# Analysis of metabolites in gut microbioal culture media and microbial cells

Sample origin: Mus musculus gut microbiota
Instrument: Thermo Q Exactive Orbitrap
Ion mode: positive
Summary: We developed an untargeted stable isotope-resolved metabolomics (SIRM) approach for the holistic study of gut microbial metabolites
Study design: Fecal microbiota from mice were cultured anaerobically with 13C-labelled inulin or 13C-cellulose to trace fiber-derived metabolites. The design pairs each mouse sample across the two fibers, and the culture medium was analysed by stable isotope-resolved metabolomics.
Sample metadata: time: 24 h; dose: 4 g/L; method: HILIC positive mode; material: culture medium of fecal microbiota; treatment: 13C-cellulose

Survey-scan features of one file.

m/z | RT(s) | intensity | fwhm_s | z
191.111 | 455 | 1.5e6 | 19 | -
164.092 | 455 | 1.3e6 | 36 | -
489.302 | 455 | 8.6e5 | 23 | -
545.234 | 455 | 7.6e5 | 23 | -
229.118 | 455 | 7.1e5 | 37 | -
229.100 | 455 | 6.9e5 | 9 | -
616.238 | 455 | 5.2e5 | 21 | -
168.077 | 455 | 5.1e5 | 23 | -
363.154 | 456 | 3.5e6 | 17 | 1
64.702 | 456 | 3.2e6 | 11 | -
121.065 | 456 | 2.8e6 | 21 | -
183.078 | 456 | 2.5e6 | 17 | -
160.043 | 456 | 2.2e6 | 26 | -
162.112 | 456 | 2.0e6 | 24 | -
76.095 | 456 | 1.9e6 | 33 | -
107.049 | 456 | 1.8e6 | 30 | -
559.271 | 456 | 1.6e6 | 13 | 1
385.219 | 456 | 1.3e6 | 20 | -
387.187 | 456 | 1.2e6 | 27 | -
91.055 | 456 | 1.2e6 | 17 | -
240.134 | 456 | 1.2e6 | 26 | -
272.124 | 456 | 1.1e6 | 30 | -
361.139 | 456 | 8.8e5 | 20 | -
95.050 | 456 | 8.2e5 | 20 | -
317.218 | 456 | 7.5e5 | 23 | -
135.102 | 456 | 7.4e5 | 108 | -
345.224 | 456 | 7.3e5 | 19 | -
299.018 | 456 | 6.1e5 | 13 | -
195.052 | 456 | 5.1e5 | 11 | -
231.091 | 458 | 3.6e6 | 13 | -
124.048 | 458 | 3.1e6 | 21 | -
344.237 | 458 | 8.4e5 | 26 | -
473.176 | 458 | 8.2e5 | 21 | -
150.055 | 458 | 7.6e5 | 27 | -
604.305 | 458 | 5.8e5 | 16 | -
164.071 | 458 | 5.4e5 | 11 | -
287.135 | 458 | 4.8e5 | 7 | -
182.147 | 459 | 1.4e6 | 16 | -
345.185 | 459 | 1.3e6 | 21 | -
165.047 | 459 | 1.2e6 | 21 | -
93.121 | 459 | 9.8e5 | 30 | -
465.197 | 459 | 8.2e5 | 40 | -
109.065 | 459 | 6.1e5 | 20 | -
285.144 | 459 | 6.0e5 | 17 | -
319.095 | 459 | 5.2e5 | 10 | -
215.081 | 459 | 5.0e5 | 9 | -
90.055 | 461 | 2.7e6 | 30 | -
170.056 | 461 | 1.5e6 | 37 | -
137.060 | 461 | 1.0e6 | 19 | -
314.134 | 461 | 9.3e5 | 29 | -
332.137 | 461 | 8.8e5 | 16 | -
260.105 | 461 | 6.7e5 | 14 | -
190.071 | 461 | 6.3e5 | 29 | -
77.039 | 461 | 6.0e5 | 16 | -
133.015 | 461 | 5.3e5 | 13 | -
144.102 | 462 | 5.6e6 | 16 | 1
74.097 | 462 | 5.5e6 | 13 | -
190.107 | 462 | 4.8e6 | 29 | -
180.069 | 462 | 4.6e6 | 29 | 1
303.202 | 462 | 2.5e6 | 19 | -
248.124 | 462 | 2.2e6 | 27 | -
367.116 | 462 | 2.0e6 | 14 | 1
348.176 | 462 | 1.2e6 | 16 | -
251.133 | 462 | 1.1e6 | 26 | -
302.134 | 462 | 1.1e6 | 33 | -
419.202 | 462 | 9.7e5 | 13 | -
329.127 | 462 | 8.8e5 | 11 | -
277.139 | 462 | 7.5e5 | 36 | -
257.095 | 462 | 7.5e5 | 17 | -
254.102 | 462 | 7.5e5 | 23 | -
398.203 | 462 | 7.2e5 | 13 | -
128.098 | 462 | 6.9e5 | 16 | -
389.202 | 462 | 6.5e5 | 16 | -
305.059 | 462 | 5.7e5 | 14 | -
445.228 | 462 | 5.7e5 | 14 | -
420.211 | 462 | 5.5e5 | 16 | -
194.045 | 463 | 4.6e6 | 30 | -
490.263 | 463 | 3.6e6 | 14 | 2
183.095 | 463 | 3.2e6 | 43 | -
182.088 | 463 | 2.6e6 | 27 | -
222.097 | 463 | 1.7e6 | 29 | -
256.081 | 463 | 1.3e6 | 17 | -
225.123 | 463 | 1.2e6 | 19 | -
215.102 | 463 | 1.2e6 | 17 | -
226.155 | 463 | 1.2e6 | 19 | -
256.092 | 463 | 1.1e6 | 24 | -
310.176 | 463 | 8.7e5 | 27 | -
508.087 | 463 | 8.2e5 | 20 | -
135.084 | 463 | 8.0e5 | 30 | -
90.111 | 463 | 7.9e5 | 33 | -
291.626 | 463 | 7.0e5 | 10 | -
109.076 | 463 | 6.5e5 | 23 | -
400.057 | 463 | 5.8e5 | 16 | -
98.097 | 463 | 5.4e5 | 30 | -
286.159 | 463 | 5.3e5 | 24 | -
367.099 | 465 | 2.3e6 | 14 | 1
124.039 | 465 | 1.5e6 | 14 | -
500.228 | 465 | 1.1e6 | 61 | -
261.098 | 465 | 9.3e5 | 23 | -
257.124 | 465 | 8.8e5 | 14 | -
276.065 | 465 | 7.4e5 | 14 | -
207.097 | 465 | 6.0e5 | 24 | -
196.060 | 465 | 5.8e5 | 20 | -
229.093 | 466 | 5.2e6 | 13 | -
412.117 | 466 | 2.3e6 | 13 | 1
212.066 | 466 | 2.1e6 | 13 | -
161.092 | 466 | 1.2e6 | 37 | -
102.092 | 466 | 1.2e6 | 26 | -
214.082 | 466 | 1.0e6 | 31 | -
347.228 | 466 | 7.6e5 | 44 | -
289.139 | 466 | 7.2e5 | 20 | -
268.140 | 466 | 6.3e5 | 16 | -
434.061 | 466 | 5.7e5 | 13 | -
301.085 | 466 | 5.6e5 | 13 | -
253.093 | 466 | 5.6e5 | 11 | -
391.182 | 466 | 5.0e5 | 10 | -
235.119 | 468 | 4.3e6 | 7 | -
123.055 | 468 | 3.4e6 | 7 | -
194.084 | 468 | 2.9e6 | 110 | -
232.118 | 468 | 2.1e6 | 14 | -
251.150 | 468 | 1.9e6 | 7 | -
154.097 | 468 | 1.3e6 | 17 | -
290.134 | 468 | 1.2e6 | 41 | -
115.087 | 468 | 1.2e6 | 9 | -
209.092 | 468 | 1.1e6 | 23 | -
292.102 | 468 | 1.1e6 | 30 | -
398.050 | 468 | 8.3e5 | 20 | -
237.134 | 468 | 7.8e5 | 9 | -
167.090 | 468 | 7.7e5 | 14 | -
375.187 | 468 | 7.5e5 | 30 | -
195.048 | 468 | 5.5e5 | 27 | -
201.123 | 468 | 5.2e5 | 49 | -
516.284 | 468 | 4.8e5 | 9 | -
210.079 | 469 | 5.0e6 | 30 | -
301.150 | 469 | 1.6e6 | 40 | -
353.083 | 469 | 1.6e6 | 14 | -
417.177 | 469 | 1.3e6 | 13 | -
74.024 | 469 | 9.1e5 | 24 | -
405.143 | 469 | 8.3e5 | 11 | -
204.063 | 469 | 7.3e5 | 27 | -
294.118 | 469 | 7.2e5 | 16 | -
179.037 | 469 | 5.2e5 | 10 | -
647.149 | 469 | 5.1e5 | 9 | -
539.164 | 469 | 5.0e5 | 14 | -
191.102 | 471 | 2.0e6 | 40 | -
318.166 | 471 | 1.2e6 | 21 | -
403.182 | 471 | 7.8e5 | 14 | -
255.043 | 471 | 6.5e5 | 7 | -
120.093 | 471 | 5.3e5 | 17 | -
198.087 | 472 | 3.2e6 | 30 | -
261.144 | 472 | 1.6e6 | 13 | -
247.658 | 472 | 1.5e6 | 30 | -
305.171 | 472 | 1.5e6 | 16 | 2
374.166 | 472 | 7.3e5 | 11 | -
178.017 | 473 | 5.4e6 | 67 | -
175.071 | 473 | 4.3e6 | 16 | -
189.087 | 473 | 3.4e6 | 21 | -
238.071 | 473 | 2.2e6 | 20 | 1
228.072 | 473 | 2.1e6 | 40 | -
245.077 | 473 | 1.9e6 | 13 | 1
324.130 | 473 | 1.7e6 | 13 | -
317.959 | 473 | 1.6e6 | 17 | -
158.045 | 473 | 1.5e6 | 14 | -
138.091 | 473 | 1.3e6 | 114 | -
486.254 | 473 | 1.2e6 | 11 | -
455.224 | 473 | 1.0e6 | 14 | -
275.095 | 473 | 1.0e6 | 13 | -
255.108 | 473 | 9.9e5 | 13 | -
157.061 | 473 | 9.5e5 | 24 | -
310.114 | 473 | 9.2e5 | 13 | -
102.055 | 473 | 8.7e5 | 23 | -
168.113 | 473 | 7.8e5 | 23 | -
258.079 | 473 | 7.0e5 | 9 | -
280.067 | 473 | 6.7e5 | 13 | -
331.208 | 473 | 6.3e5 | 21 | -
310.616 | 473 | 6.3e5 | 7 | -
302.018 | 473 | 6.3e5 | 9 | -
272.135 | 473 | 6.1e5 | 13 | -
84.045 | 473 | 5.6e5 | 19 | -
342.110 | 473 | 5.4e5 | 17 | -
339.067 | 473 | 5.4e5 | 11 | -
330.148 | 473 | 5.3e5 | 6 | -
360.212 | 473 | 5.3e5 | 14 | -
170.067 | 473 | 5.2e5 | 13 | -
401.166 | 473 | 5.2e5 | 10 | -
242.113 | 473 | 5.0e5 | 33 | -
72.045 | 473 | 4.9e5 | 11 | -
281.992 | 475 | 4.3e6 | 13 | -
149.027 | 475 | 2.3e6 | 26 | -
300.002 | 475 | 1.9e6 | 13 | -
168.049 | 475 | 1.4e6 | 27 | -
147.076 | 475 | 1.3e6 | 20 | -
376.164 | 475 | 8.2e5 | 13 | -
283.988 | 475 | 6.2e5 | 10 | -
73.040 | 475 | 6.0e5 | 13 | -
192.123 | 475 | 5.6e5 | 27 | -
393.077 | 475 | 5.6e5 | 13 | -
700.323 | 475 | 5.3e5 | 9 | -
116.107 | 476 | 1.1e6 | 31 | -
421.022 | 476 | 5.3e5 | 10 | -
